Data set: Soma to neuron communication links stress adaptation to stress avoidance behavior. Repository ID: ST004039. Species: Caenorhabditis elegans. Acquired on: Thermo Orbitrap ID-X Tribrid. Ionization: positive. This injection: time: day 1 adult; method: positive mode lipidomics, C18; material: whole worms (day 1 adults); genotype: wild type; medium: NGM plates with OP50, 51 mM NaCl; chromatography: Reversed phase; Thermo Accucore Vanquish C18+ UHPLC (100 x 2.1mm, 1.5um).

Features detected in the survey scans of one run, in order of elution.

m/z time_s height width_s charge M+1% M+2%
696.6617 1067 5.3e5 6 1 45 -
730.5978 1067 5.2e5 11 1 57 -
1268.1810 1067 4.5e5 6 - - -
739.7286 1067 4.0e5 6 - - -
681.6866 1067 3.7e5 8 - - -
680.6185 1069 1.2e6 8 1 42 -
657.5427 1069 9.4e5 9 1 36 -
642.5668 1069 8.3e5 8 1 55 -
670.5976 1069 5.2e5 6 1 47 -
339.2893 1069 2.8e5 9 - - -
353.3048 1069 2.6e5 6 - - -
714.6602 1070 3.4e5 6 - - -
614.5715 1070 2.2e5 8 - - -
858.6602 1072 2.4e6 6 1 62 18
886.6916 1072 1.4e6 6 1 63 -
654.5667 1072 1.3e6 8 1 37 -
796.6235 1072 1.2e6 6 1 68 -
692.6160 1072 1.0e6 8 1 49 -
886.7336 1072 8.3e5 6 - - -
715.6921 1072 8.3e5 8 1 51 -
682.5986 1072 6.5e5 6 1 49 -
626.5718 1072 6.2e5 9 1 41 -
914.7653 1072 6.1e5 6 1 62 -
928.7378 1072 5.3e5 6 1 62 -
899.6868 1072 4.9e5 6 1 38 -
586.5406 1072 4.6e5 6 1 34 -
842.6847 1072 2.4e5 6 - - -
611.5719 1073 1.4e6 6 1 41 -
640.6244 1073 1.3e6 5 1 50 12
575.5009 1073 9.4e5 8 - - -
848.7293 1073 7.3e5 9 1 36 -
596.5613 1073 4.8e5 5 - - -
756.6712 1073 4.3e5 6 - - -
728.6399 1073 4.2e5 6 - - -
617.5496 1073 3.1e5 11 - - -
618.5533 1073 2.1e5 8 - - -
844.6450 1073 1.9e5 9 1 77 -
680.5821 1075 2.0e6 12 1 47 -
744.6135 1075 1.2e6 11 1 51 -
708.6140 1075 1.0e6 8 1 48 12
